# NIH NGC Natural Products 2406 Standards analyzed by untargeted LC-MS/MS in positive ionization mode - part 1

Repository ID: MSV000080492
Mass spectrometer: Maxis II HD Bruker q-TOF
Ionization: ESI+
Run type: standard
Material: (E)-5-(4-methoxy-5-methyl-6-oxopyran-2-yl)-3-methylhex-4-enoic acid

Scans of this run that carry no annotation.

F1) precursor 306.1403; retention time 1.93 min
```
306.1421, 1000
243.0664, 850
257.0815, 758
70.0660, 361
261.0805, 350
240.0723, 297
84.0788, 278
137.9886, 249
174.0463, 243
225.0554, 230
213.0929, 228
146.9962, 223
245.0808, 219
144.0298, 216
128.9885, 188
109.9949, 180
215.0846, 172
169.0991, 164
271.0573, 161
178.0268, 156
258.0711, 155
124.0746, 154
```

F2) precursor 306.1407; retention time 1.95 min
```
306.1403, 1000
257.0858, 776
243.0684, 765
239.0699, 456
189.0546, 338
174.0095, 318
225.0553, 306
144.0320, 253
263.0922, 245
112.0082, 244
157.0299, 229
229.0865, 229
155.9948, 220
179.0540, 203
216.0536, 201
231.0921, 197
124.0060, 195
169.0943, 194
160.0264, 191
281.0859, 189
192.0130, 188
211.0772, 176
```

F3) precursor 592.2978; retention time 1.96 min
```
306.1401, 1000
573.3251, 322
574.3305, 122
187.1079, 93
307.1452, 89
257.0823, 80
243.0657, 73
84.0815, 72
387.2260, 56
261.0752, 43
373.2124, 42
275.0934, 36
155.9983, 35
70.0646, 34
184.0991, 33
225.0548, 31
199.0716, 28
201.1218, 28
186.0646, 27
102.0950, 27
239.0730, 25
263.0989, 25
```

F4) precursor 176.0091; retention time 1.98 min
```
95.0091, 1000
104.0141, 654
86.0027, 229
116.0054, 183
95.9954, 182
146.0072, 104
125.0112, 100
76.9910, 89
94.9863, 81
77.9861, 78
109.9858, 66
108.0118, 65
105.0136, 65
126.0077, 65
99.0712, 61
131.0778, 57
117.0024, 56
106.9972, 53
117.0552, 52
120.0812, 51
160.0778, 49
103.9277, 33
```

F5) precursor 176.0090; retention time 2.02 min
```
95.0092, 1000
86.0031, 392
116.0057, 304
104.0127, 250
146.0079, 210
168.1588, 118
160.0787, 105
76.9967, 104
79.0155, 94
117.0683, 59
77.9850, 58
78.0011, 49
86.9952, 47
95.9990, 47
90.0462, 43
91.0540, 43
125.0138, 38
137.0034, 37
84.8705, 30
```

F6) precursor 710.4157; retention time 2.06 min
```
693.3897, 1000
199.0972, 303
243.1229, 273
155.0691, 244
710.4212, 206
89.0586, 200
694.3939, 178
133.0865, 172
111.0443, 157
113.0597, 130
287.1540, 122
87.0453, 105
137.0607, 98
73.0285, 72
95.0482, 65
543.3021, 59
177.1133, 58
695.3992, 52
375.2029, 46
693.2954, 44
134.0912, 39
200.0989, 34
```

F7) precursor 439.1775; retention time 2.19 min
```
79.0210, 1000
219.1011, 960
131.0853, 364
189.0877, 243
201.0887, 133
158.0762, 112
309.1530, 100
170.0732, 99
163.0783, 97
277.1100, 95
97.0247, 93
129.0687, 79
260.1020, 79
157.0488, 70
183.0795, 66
174.0699, 62
351.1898, 62
190.0962, 60
305.1172, 57
220.1103, 56
247.0964, 55
239.1727, 51
```

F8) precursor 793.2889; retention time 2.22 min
```
397.1493, 1000
277.1066, 429
398.1544, 187
247.0965, 175
379.1374, 160
361.1268, 153
301.1086, 64
278.1108, 61
331.1183, 58
343.1192, 53
248.1013, 49
307.1204, 39
315.1222, 37
287.1308, 35
259.0957, 33
380.1444, 29
362.1302, 27
261.1112, 27
235.0582, 25
259.0612, 24
```

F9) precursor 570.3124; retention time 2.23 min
```
469.2307, 1000
283.1295, 390
269.1141, 331
184.0957, 321
166.0859, 243
152.0698, 198
170.0813, 173
154.0837, 155
151.0874, 146
470.2330, 137
201.1165, 109
140.0705, 85
168.1017, 77
100.0392, 75
116.0319, 60
487.2411, 59
185.0995, 57
102.0902, 53
101.0231, 52
169.0946, 48
269.0860, 47
84.0799, 46
```

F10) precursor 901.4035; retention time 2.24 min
```
397.1488, 1000
211.1688, 646
277.1075, 485
398.1505, 257
379.1378, 240
247.0931, 226
361.1263, 184
135.1179, 183
373.2193, 166
343.1180, 164
193.1564, 127
301.0983, 119
331.1117, 118
109.1018, 83
362.1310, 75
307.1192, 75
175.1487, 71
151.1126, 64
95.0848, 63
278.1080, 60
119.0856, 55
127.0402, 50
```

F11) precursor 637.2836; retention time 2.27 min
```
355.1708, 1000
305.0980, 532
356.1800, 124
528.4915, 97
305.0622, 41
247.0969, 31
284.1085, 29
265.1086, 28
137.0610, 28
306.1008, 26
528.9174, 23
255.2675, 23
147.0803, 22
100.0390, 21
```

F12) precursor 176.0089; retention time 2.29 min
```
95.0084, 1000
86.0028, 418
104.0133, 273
116.0057, 169
86.9920, 106
96.0030, 64
105.0109, 44
125.0057, 43
109.9893, 42
77.9885, 27
146.0042, 27
119.9147, 26
117.0057, 24
72.9899, 22
97.0013, 21
```

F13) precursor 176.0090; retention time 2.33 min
```
95.0081, 1000
86.0031, 647
104.0134, 471
116.0060, 407
95.9971, 276
76.9986, 207
94.9891, 200
125.0104, 174
86.9928, 125
146.0083, 105
78.9935, 52
97.9960, 48
77.0588, 48
109.9875, 48
69.9876, 47
109.0225, 46
137.0012, 44
87.9212, 44
85.9467, 42
106.9997, 41
88.0001, 39
118.0031, 39
```

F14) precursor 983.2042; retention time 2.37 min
```
331.0821, 1000
301.0719, 595
507.1158, 345
477.1044, 235
316.0586, 168
332.0871, 119
508.1202, 110
286.0486, 108
302.0771, 90
478.1125, 36
317.0649, 24
333.0893, 23
```

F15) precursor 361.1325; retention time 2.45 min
```
223.0958, 1000
283.1162, 877
139.0386, 619
265.1076, 479
155.0701, 255
83.0487, 181
284.1210, 175
224.1023, 162
197.0830, 161
183.0694, 139
181.0843, 110
184.0681, 92
205.0881, 74
153.0621, 71
141.0524, 71
104.0584, 69
168.0772, 65
208.1173, 63
209.0833, 60
135.9267, 55
265.1516, 55
109.0634, 53
```

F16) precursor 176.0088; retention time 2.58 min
```
95.0088, 1000
86.0034, 580
116.0068, 479
104.0142, 350
96.0110, 138
86.9943, 90
77.0003, 80
106.9989, 72
146.0107, 64
99.0029, 57
96.9903, 44
95.0634, 41
108.0147, 39
90.0013, 38
109.0442, 37
95.0867, 34
134.9856, 32
79.0213, 30
102.9524, 28
76.8900, 24
109.9872, 21
```

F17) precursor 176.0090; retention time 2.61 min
```
95.0087, 1000
86.0022, 426
116.0063, 153
95.9982, 147
104.0141, 141
86.9927, 115
125.0132, 79
77.9867, 65
118.9933, 60
126.0074, 55
106.9950, 42
116.9973, 34
146.0062, 31
117.9762, 30
98.9855, 30
137.9341, 27
86.9559, 27
87.9263, 25
116.1361, 24
```

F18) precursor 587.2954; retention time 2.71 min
```
267.1223, 1000
120.0805, 675
339.0508, 546
207.1008, 535
162.0916, 472
132.1010, 230
205.1218, 229
147.0802, 222
165.0886, 203
190.0850, 150
208.1058, 116
321.1772, 91
268.1229, 90
321.0375, 73
175.0731, 71
339.0154, 69
121.0818, 62
340.0557, 56
179.1028, 53
133.1025, 49
151.1146, 45
221.1119, 44
```

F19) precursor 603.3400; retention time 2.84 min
```
414.2368, 1000
301.1738, 541
84.0797, 450
86.0956, 380
120.0802, 211
303.1668, 114
415.2431, 98
162.0937, 81
565.1893, 33
129.1527, 32
87.0967, 29
175.0748, 28
319.1733, 27
150.1404, 27
414.1693, 26
190.0835, 25
233.1371, 25
392.1750, 24
157.8900, 23
112.0404, 22
453.3102, 22
125.0626, 22
```

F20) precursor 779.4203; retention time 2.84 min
```
779.4203, 1000
451.2565, 333
236.1260, 217
223.1414, 130
452.2604, 114
84.0787, 87
131.0476, 75
188.1428, 43
195.1494, 36
237.1301, 28
251.1303, 24
105.0670, 22
479.2514, 17
176.1056, 15
302.1836, 15
366.1643, 14
152.1407, 13
103.0519, 13
174.1260, 13
451.2015, 11
497.2636, 11
301.1850, 11
```

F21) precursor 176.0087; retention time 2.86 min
```
95.0079, 1000
104.0132, 329
86.0036, 246
116.0047, 157
125.0119, 82
95.9969, 79
146.0064, 42
86.9936, 35
72.9658, 32
118.9863, 26
118.0006, 23
94.9803, 21
106.9998, 21
87.9998, 20
```

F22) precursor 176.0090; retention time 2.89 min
```
95.0089, 1000
86.0032, 497
104.0137, 497
116.0037, 189
85.9873, 94
146.0057, 90
86.9922, 59
99.0025, 56
147.0046, 53
82.9833, 40
100.0061, 33
76.9975, 33
97.9953, 32
109.9856, 31
107.0000, 31
116.9925, 28
88.9961, 27
86.1069, 26
86.0542, 26
125.0122, 25
88.0006, 24
94.9857, 21
```

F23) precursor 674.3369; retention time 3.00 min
```
137.1334, 1000
81.0694, 331
175.0271, 107
157.0112, 106
147.0373, 92
129.0215, 83
95.0880, 78
210.0613, 77
346.1882, 67
138.1391, 55
139.0030, 50
329.1577, 44
460.1264, 42
537.1447, 38
347.1854, 38
373.1748, 37
128.9854, 35
393.6780, 33
383.1028, 33
285.1334, 32
292.1978, 31
191.1001, 31
```

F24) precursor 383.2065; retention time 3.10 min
```
165.1640, 1000
95.0869, 811
109.1008, 725
183.1733, 597
347.1894, 270
81.0711, 262
259.1678, 214
123.1136, 191
97.1032, 171
329.1812, 170
272.9404, 140
258.7320, 135
107.0825, 123
123.0184, 121
166.9959, 119
96.0599, 115
138.0916, 115
281.0537, 107
159.1177, 94
212.1127, 93
147.0738, 89
97.0631, 88
```

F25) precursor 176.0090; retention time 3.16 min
```
95.0086, 1000
86.0029, 462
116.0049, 267
104.0133, 186
86.9928, 159
125.0090, 133
146.0076, 118
78.9921, 88
91.9773, 81
87.9940, 57
76.9947, 56
97.0083, 47
106.9655, 37
77.9880, 35
108.9871, 32
96.0031, 30
74.9728, 27
94.9114, 23
97.9939, 23
136.9580, 23
80.0975, 22
102.9554, 22
```

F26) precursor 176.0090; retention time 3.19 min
```
95.0084, 1000
86.0030, 571
104.0135, 463
116.0046, 370
125.0119, 214
76.9975, 170
86.9923, 111
106.9998, 83
118.9922, 50
113.0231, 48
146.0074, 41
78.9851, 35
95.9979, 34
120.0028, 33
72.9898, 32
117.0594, 31
126.0103, 30
85.8871, 23
77.9799, 23
118.0014, 21
```

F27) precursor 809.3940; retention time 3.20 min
```
620.2955, 1000
368.1501, 625
84.0808, 494
301.1747, 429
621.3026, 337
396.1411, 287
509.2326, 270
592.2969, 224
809.3965, 161
481.2328, 95
369.1503, 91
510.2315, 76
397.1444, 68
355.2000, 54
593.3040, 44
482.2399, 42
308.1260, 41
322.1434, 35
622.2855, 33
376.1732, 29
371.3793, 26
407.2650, 25
```

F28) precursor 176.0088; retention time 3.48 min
```
95.0087, 1000
86.0032, 731
116.0060, 344
146.0076, 261
104.0140, 232
125.0100, 230
76.9968, 196
116.9935, 125
133.0223, 82
87.9908, 68
77.0806, 60
103.9749, 57
89.9951, 57
86.9893, 57
106.9824, 51
118.9452, 48
98.0083, 46
95.9996, 41
107.0212, 40
98.0749, 35
87.0543, 26
87.1230, 24
```

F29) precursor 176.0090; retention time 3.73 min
```
95.0093, 1000
104.0140, 562
116.0055, 411
86.9923, 163
86.0031, 155
146.0086, 141
125.0095, 130
95.9966, 108
77.9838, 75
78.9965, 54
72.9896, 41
79.0138, 34
87.9060, 27
```

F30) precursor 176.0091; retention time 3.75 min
```
95.0089, 1000
86.0034, 433
116.0055, 329
104.0136, 302
86.9944, 133
96.0037, 76
125.0101, 67
107.0007, 64
76.9982, 41
77.9882, 38
97.9955, 38
70.9812, 36
120.0020, 33
146.0075, 32
102.9523, 21
108.9411, 20
```
